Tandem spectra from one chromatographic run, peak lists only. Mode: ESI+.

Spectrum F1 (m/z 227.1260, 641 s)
```text
74.928 | 322
84.958 | 999
93.045 | 184
119.018 | 384
128.963 | 510
144.987 | 509
145.012 | 53
149.910 | 164
161.037 | 371
176.956 | 688
176.994 | 66
194.937 | 322
195.102 | 665
209.043 | 102
```

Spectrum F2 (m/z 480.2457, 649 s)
```text
60.079 | 55
89.059 | 90
133.086 | 150
145.020 | 58
188.963 | 28
189.043 | 250
233.072 | 391
259.096 | 26
277.096 | 176
303.111 | 62
333.078 | 42
347.141 | 137
392.176 | 56
405.691 | 76
414.202 | 136
414.698 | 313
414.762 | 27
436.789 | 33
458.730 | 49
473.374 | 17
480.246 | 999
```

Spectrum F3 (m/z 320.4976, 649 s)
```text
67.014 | 171
75.070 | 163
89.061 | 689
100.993 | 454
115.053 | 114
161.066 | 379
178.115 | 124
189.045 | 102
190.047 | 550
196.085 | 516
205.092 | 569
218.095 | 723
233.069 | 802
259.084 | 82
262.123 | 528
264.860 | 392
277.088 | 140
284.134 | 999
284.877 | 255
306.149 | 424
315.149 | 216
```

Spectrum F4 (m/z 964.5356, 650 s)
```text
168.956 | 10
597.481 | 7
606.742 | 7
724.853 | 5
774.698 | 7
849.193 | 5
849.446 | 12
868.515 | 36
880.369 | 48
894.573 | 23
956.974 | 34
959.940 | 5
961.511 | 45
961.626 | 7
961.931 | 28
962.410 | 46
962.534 | 7
962.747 | 61
962.871 | 12
964.536 | 999
```

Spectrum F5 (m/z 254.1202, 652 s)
```text
84.959 | 453
85.023 | 22
89.059 | 84
100.038 | 325
188.913 | 52
215.946 | 246
222.112 | 225
222.166 | 17
222.954 | 65
254.120 | 999
```

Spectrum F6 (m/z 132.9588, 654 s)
```text
68.984 | 35
88.968 | 104
101.009 | 999
132.959 | 200
```

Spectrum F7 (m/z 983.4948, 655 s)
```text
201.130 | 362
749.347 | 520
790.626 | 413
843.103 | 510
864.327 | 515
890.075 | 522
891.190 | 377
892.371 | 514
893.675 | 514
896.323 | 504
904.490 | 520
958.173 | 519
961.505 | 518
966.991 | 504
975.704 | 503
976.376 | 507
976.593 | 472
978.646 | 503
979.437 | 505
980.727 | 526
980.838 | 576
981.036 | 597
981.140 | 581
981.547 | 999
981.696 | 557
981.811 | 624
```

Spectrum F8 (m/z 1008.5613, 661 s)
```text
403.251 | 9
469.277 | 23
725.105 | 43
773.090 | 66
825.311 | 66
895.531 | 13
901.026 | 10
902.084 | 10
919.172 | 66
936.009 | 67
945.019 | 32
973.224 | 67
973.367 | 14
980.941 | 66
990.318 | 67
1006.349 | 67
1006.475 | 53
1006.768 | 65
1006.884 | 72
1006.958 | 75
1008.559 | 999
```

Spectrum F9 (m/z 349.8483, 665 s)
```text
67.014 | 22
89.060 | 88
101.110 | 44
105.069 | 29
133.082 | 26
135.093 | 34
144.074 | 96
155.115 | 60
188.098 | 68
205.095 | 62
218.098 | 163
233.073 | 84
240.116 | 38
240.904 | 37
259.088 | 62
277.095 | 58
284.141 | 71
293.140 | 47
306.153 | 58
307.159 | 37
309.219 | 42
328.168 | 53
328.660 | 28
337.207 | 43
349.846 | 999
```

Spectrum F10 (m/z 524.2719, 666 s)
```text
60.083 | 24
71.049 | 34
79.054 | 25
87.044 | 70
89.058 | 111
109.100 | 19
133.084 | 142
159.080 | 7
189.043 | 34
233.071 | 163
233.150 | 9
233.289 | 12
245.153 | 25
276.124 | 34
392.184 | 46
414.192 | 54
421.188 | 54
435.071 | 19
439.172 | 15
478.236 | 36
492.296 | 25
495.315 | 17
502.249 | 62
502.331 | 6
502.757 | 57
502.982 | 9
503.133 | 9
521.777 | 8
524.273 | 999
```

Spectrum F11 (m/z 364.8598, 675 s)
```text
67.015 | 89
80.053 | 105
89.059 | 118
111.043 | 54
133.087 | 85
188.108 | 102
189.043 | 58
211.055 | 99
221.138 | 46
233.074 | 58
240.109 | 103
259.087 | 27
262.125 | 95
263.130 | 63
277.099 | 64
284.144 | 109
301.062 | 21
303.109 | 42
306.149 | 157
328.667 | 65
348.663 | 36
349.849 | 215
350.173 | 43
350.683 | 33
364.861 | 999
```

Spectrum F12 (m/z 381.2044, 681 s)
```text
111.040 | 17
166.090 | 26
175.057 | 8
381.206 | 999
```

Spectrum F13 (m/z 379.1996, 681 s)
```text
60.051 | 23
67.016 | 34
73.027 | 27
89.057 | 20
133.086 | 35
166.982 | 10
189.042 | 26
196.087 | 19
215.058 | 26
218.097 | 26
219.099 | 14
232.122 | 40
233.076 | 14
234.066 | 31
240.111 | 47
259.080 | 22
277.091 | 22
286.049 | 23
321.120 | 16
328.166 | 36
336.065 | 11
349.844 | 11
364.847 | 40
365.153 | 19
379.199 | 999
```

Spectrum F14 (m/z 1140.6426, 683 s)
```text
552.655 | 23
684.604 | 31
771.884 | 48
982.653 | 43
983.438 | 48
988.031 | 39
1015.419 | 49
1030.044 | 28
1031.423 | 50
1036.229 | 49
1070.360 | 17
1080.000 | 15
1097.374 | 38
1098.679 | 49
1127.288 | 49
1127.422 | 14
1133.925 | 49
1136.859 | 48
1137.796 | 33
1138.238 | 13
1138.419 | 129
1138.599 | 56
1138.680 | 58
1140.641 | 999
```

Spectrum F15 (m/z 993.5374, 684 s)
```text
542.639 | 70
613.870 | 40
835.115 | 69
872.855 | 70
878.470 | 23
883.045 | 68
891.440 | 71
892.879 | 60
899.028 | 68
918.584 | 72
920.605 | 34
931.341 | 69
931.490 | 71
941.410 | 68
969.985 | 104
973.507 | 69
990.307 | 69
990.732 | 69
990.933 | 58
990.979 | 25
991.125 | 66
991.353 | 138
991.485 | 44
991.957 | 140
993.547 | 999
```

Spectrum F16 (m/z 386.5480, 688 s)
```text
64.008 | 305
87.042 | 133
88.047 | 95
89.060 | 999
90.060 | 189
108.034 | 314
114.094 | 131
117.051 | 70
129.039 | 149
130.048 | 285
131.060 | 758
133.086 | 110
144.068 | 94
145.052 | 63
146.069 | 173
152.062 | 453
166.091 | 71
174.072 | 641
196.086 | 143
197.089 | 105
218.098 | 89
221.139 | 72
233.069 | 114
240.113 | 270
246.797 | 58
259.083 | 75
292.119 | 65
314.142 | 76
321.118 | 81
365.149 | 104
```

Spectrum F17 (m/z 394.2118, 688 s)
```text
67.014 | 84
89.058 | 92
102.068 | 47
111.044 | 34
131.074 | 16
133.085 | 82
134.090 | 16
135.098 | 13
161.063 | 27
188.093 | 19
189.040 | 19
196.085 | 67
205.089 | 19
218.098 | 28
221.143 | 26
233.068 | 13
262.125 | 65
271.128 | 34
277.101 | 17
284.138 | 51
328.170 | 16
341.091 | 19
360.294 | 27
365.150 | 41
379.200 | 49
379.868 | 36
394.211 | 999
```

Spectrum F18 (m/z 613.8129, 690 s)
```text
177.088 | 36
189.044 | 33
233.071 | 90
277.094 | 102
321.123 | 31
480.243 | 50
493.256 | 33
537.782 | 36
546.278 | 41
568.293 | 150
568.795 | 54
590.307 | 999
590.812 | 709
591.312 | 244
```

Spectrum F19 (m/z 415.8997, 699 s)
```text
64.006 | 113
73.062 | 49
87.042 | 100
89.060 | 919
116.837 | 81
122.055 | 53
131.060 | 999
133.087 | 460
146.071 | 182
152.059 | 302
160.914 | 56
174.072 | 124
177.117 | 57
189.038 | 104
196.087 | 174
228.086 | 77
232.118 | 61
240.111 | 71
262.125 | 108
277.104 | 66
284.140 | 51
292.138 | 78
306.143 | 96
321.116 | 55
336.663 | 53
359.187 | 44
365.143 | 74
372.184 | 54
381.199 | 73
395.702 | 96
402.202 | 68
409.181 | 60
```

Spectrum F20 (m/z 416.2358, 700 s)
```text
64.005 | 39
73.030 | 36
73.065 | 45
80.057 | 51
86.019 | 34
89.060 | 999
90.064 | 36
108.033 | 34
111.057 | 50
130.047 | 103
131.061 | 375
133.087 | 120
134.088 | 45
146.066 | 31
146.095 | 32
152.059 | 89
152.081 | 44
161.076 | 38
174.075 | 206
177.111 | 56
183.080 | 48
196.088 | 103
218.100 | 124
233.070 | 56
240.106 | 52
262.125 | 66
265.168 | 35
306.155 | 73
328.674 | 35
380.189 | 33
381.196 | 47
```

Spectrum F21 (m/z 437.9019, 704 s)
```text
60.050 | 6
60.079 | 9
67.016 | 22
73.027 | 9
88.912 | 13
89.060 | 93
111.043 | 19
133.086 | 14
140.027 | 6
144.077 | 13
145.019 | 9
205.093 | 20
218.097 | 17
233.070 | 16
240.112 | 27
262.113 | 12
277.100 | 10
321.117 | 8
335.162 | 11
344.094 | 6
347.137 | 5
349.852 | 13
365.152 | 12
372.188 | 12
380.180 | 10
391.156 | 8
396.204 | 11
408.880 | 6
423.225 | 50
424.048 | 12
437.902 | 999
```

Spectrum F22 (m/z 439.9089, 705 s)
```text
67.017 | 77
74.033 | 76
80.053 | 115
89.060 | 239
91.065 | 43
111.042 | 342
121.044 | 40
131.071 | 51
132.061 | 105
133.054 | 106
133.084 | 112
144.080 | 72
155.073 | 118
166.086 | 25
175.051 | 98
177.083 | 24
177.116 | 83
195.063 | 64
197.054 | 62
219.081 | 80
221.102 | 90
251.112 | 61
263.109 | 74
276.730 | 72
351.131 | 28
439.910 | 999
```

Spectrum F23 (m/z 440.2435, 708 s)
```text
89.059 | 242
155.096 | 197
177.113 | 153
188.101 | 313
199.126 | 999
200.097 | 187
210.113 | 169
221.132 | 251
228.946 | 313
232.128 | 320
243.152 | 246
254.145 | 321
301.845 | 205
302.177 | 389
321.184 | 149
331.185 | 146
391.440 | 385
```

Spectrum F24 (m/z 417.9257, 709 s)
```text
89.060 | 36
90.060 | 5
102.064 | 7
124.083 | 29
133.086 | 17
155.102 | 33
177.112 | 51
199.124 | 28
221.141 | 73
222.140 | 13
243.153 | 50
265.164 | 74
287.175 | 22
287.682 | 18
309.190 | 14
309.692 | 13
317.891 | 6
353.214 | 8
375.225 | 10
382.943 | 11
397.250 | 28
417.925 | 999
```

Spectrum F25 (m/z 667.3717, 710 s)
```text
133.086 | 6
175.097 | 6
306.159 | 11
493.884 | 19
541.821 | 5
553.204 | 12
602.009 | 21
635.110 | 6
637.372 | 12
637.883 | 14
659.388 | 11
659.880 | 7
664.424 | 22
664.538 | 6
665.490 | 24
667.371 | 999
```

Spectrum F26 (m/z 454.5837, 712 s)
```text
146.016 | 251
154.069 | 877
188.101 | 568
198.093 | 345
199.099 | 141
290.795 | 131
366.230 | 836
410.252 | 176
447.256 | 879
448.246 | 999
```

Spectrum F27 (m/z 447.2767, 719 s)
```text
89.060 | 14
102.067 | 13
133.086 | 31
146.090 | 8
155.101 | 24
177.110 | 28
178.113 | 6
190.116 | 7
199.122 | 23
221.139 | 44
234.144 | 10
243.155 | 37
265.163 | 40
287.176 | 6
295.186 | 13
309.698 | 14
309.861 | 14
353.221 | 7
353.719 | 11
356.296 | 11
367.900 | 11
415.262 | 11
432.935 | 7
447.275 | 999
```

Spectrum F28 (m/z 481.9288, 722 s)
```text
89.060 | 7
309.194 | 16
461.953 | 111
462.289 | 20
475.296 | 12
475.552 | 7
481.929 | 999
```

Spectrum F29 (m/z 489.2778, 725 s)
```text
67.016 | 46
73.064 | 71
80.055 | 59
87.046 | 47
89.059 | 999
102.067 | 80
111.040 | 41
124.082 | 40
130.047 | 50
131.062 | 405
133.086 | 280
144.078 | 62
146.068 | 75
152.060 | 78
155.100 | 39
161.080 | 76
166.087 | 78
174.074 | 38
175.090 | 63
177.113 | 37
196.088 | 126
218.097 | 49
249.114 | 34
270.127 | 43
284.142 | 51
306.151 | 52
307.161 | 46
380.688 | 52
403.206 | 36
460.251 | 47
469.250 | 36
```

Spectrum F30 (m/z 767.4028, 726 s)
```text
84.060 | 8
89.058 | 13
95.082 | 7
133.087 | 18
263.149 | 11
317.169 | 15
497.299 | 7
652.293 | 33
652.387 | 15
652.426 | 9
729.767 | 9
733.355 | 33
733.922 | 33
734.008 | 6
734.856 | 33
734.930 | 15
737.452 | 8
744.199 | 9
744.401 | 118
744.511 | 7
744.902 | 57
744.963 | 20
745.476 | 6
751.127 | 7
756.918 | 7
758.407 | 6
763.400 | 14
763.557 | 33
764.498 | 33
767.402 | 999
```

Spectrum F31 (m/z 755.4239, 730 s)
```text
89.063 | 15
144.073 | 6
177.111 | 8
240.112 | 14
306.156 | 10
309.193 | 13
353.213 | 11
703.425 | 8
725.430 | 19
747.944 | 6
755.424 | 999
```

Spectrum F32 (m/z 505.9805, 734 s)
```text
87.042 | 6
89.061 | 8
133.087 | 18
155.100 | 8
177.114 | 18
199.127 | 18
221.141 | 32
243.154 | 40
244.163 | 7
265.165 | 37
287.179 | 14
309.196 | 9
353.222 | 10
375.231 | 9
441.273 | 7
476.960 | 5
505.980 | 999
```

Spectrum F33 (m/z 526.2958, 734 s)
```text
81.069 | 7
103.042 | 13
177.112 | 37
254.144 | 9
265.162 | 16
318.092 | 9
464.263 | 7
491.965 | 8
505.977 | 106
506.024 | 23
506.312 | 117
506.985 | 25
507.125 | 7
515.943 | 6
520.626 | 17
526.293 | 999
```

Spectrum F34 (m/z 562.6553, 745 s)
```text
64.008 | 31
67.015 | 95
71.051 | 35
73.065 | 60
80.054 | 48
82.989 | 39
87.042 | 70
89.060 | 999
90.063 | 41
102.070 | 57
131.062 | 304
133.086 | 358
134.088 | 30
144.077 | 57
146.072 | 68
152.059 | 48
166.090 | 52
175.087 | 70
177.112 | 85
188.103 | 57
196.087 | 84
221.104 | 32
240.107 | 44
358.176 | 35
380.190 | 35
547.961 | 51
```

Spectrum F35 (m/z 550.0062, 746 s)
```text
73.065 | 5
89.060 | 21
133.086 | 20
177.115 | 23
199.127 | 11
221.141 | 20
243.152 | 18
265.167 | 26
287.181 | 10
309.193 | 15
353.217 | 5
397.244 | 5
441.275 | 5
463.283 | 6
547.332 | 6
550.006 | 999
```

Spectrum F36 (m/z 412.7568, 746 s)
```text
80.052 | 11
89.061 | 51
133.086 | 39
134.089 | 8
146.092 | 9
155.097 | 20
177.113 | 94
199.129 | 37
220.126 | 14
221.138 | 48
243.154 | 62
250.826 | 10
265.169 | 61
279.841 | 22
280.181 | 21
294.845 | 15
295.184 | 10
309.190 | 20
323.866 | 20
324.204 | 11
353.220 | 18
357.891 | 13
371.226 | 12
397.996 | 15
401.741 | 12
402.148 | 15
412.756 | 999
```

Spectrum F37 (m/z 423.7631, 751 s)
```text
73.065 | 19
89.060 | 31
133.089 | 21
146.096 | 26
155.099 | 12
168.109 | 11
177.112 | 50
199.128 | 32
221.140 | 44
235.811 | 20
243.155 | 47
250.830 | 13
265.166 | 51
279.844 | 26
280.175 | 22
287.185 | 21
294.850 | 12
295.184 | 11
309.191 | 70
323.869 | 11
324.210 | 15
331.206 | 11
335.124 | 9
353.220 | 12
353.246 | 10
353.716 | 16
412.760 | 9
415.253 | 16
419.257 | 15
423.764 | 999
```

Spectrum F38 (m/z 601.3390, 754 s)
```text
221.134 | 7
416.103 | 10
538.743 | 20
560.833 | 7
571.300 | 6
580.674 | 10
594.012 | 6
595.677 | 12
601.339 | 999
```

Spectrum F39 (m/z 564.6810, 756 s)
```text
73.063 | 10
89.058 | 16
124.080 | 21
133.087 | 22
177.115 | 13
199.126 | 31
219.141 | 14
221.139 | 37
243.152 | 44
265.166 | 20
309.192 | 21
331.203 | 12
397.245 | 18
440.270 | 5
441.266 | 9
485.299 | 8
516.034 | 8
523.356 | 7
564.681 | 999
```

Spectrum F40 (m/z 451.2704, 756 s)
```text
67.016 | 13
89.060 | 18
102.067 | 10
119.095 | 11
124.081 | 10
133.085 | 19
177.111 | 20
199.127 | 29
221.140 | 51
243.153 | 41
254.143 | 18
258.151 | 11
287.172 | 23
287.829 | 12
301.843 | 11
309.190 | 12
331.200 | 23
339.042 | 10
345.868 | 18
352.694 | 12
358.720 | 11
380.977 | 11
445.982 | 9
446.025 | 39
446.041 | 25
446.210 | 10
446.274 | 56
446.501 | 13
446.531 | 19
451.271 | 999
```

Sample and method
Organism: Mus musculus
Acquired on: 6545 Q-TOF LC/MS
Study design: Bronchoalveolar lavage fluid from mice with or without induced acute respiratory distress syndrome was analysed by untargeted metabolomics. ARDS mice were treated with engineered extracellular vesicles carrying IL-10 or IL-4, and compared with sham-treated and LPS-only mice and with healthy controls.
This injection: health: ARDS (acute respiratory distress syndrome); treatment: LPS, no vesicle treatment; material: bronchoalveolar lavage fluid; latitude and longitude as deposited: 40.00 N, 83.02 W; extract: chloroform-methanol-water (1:3:1)
Project: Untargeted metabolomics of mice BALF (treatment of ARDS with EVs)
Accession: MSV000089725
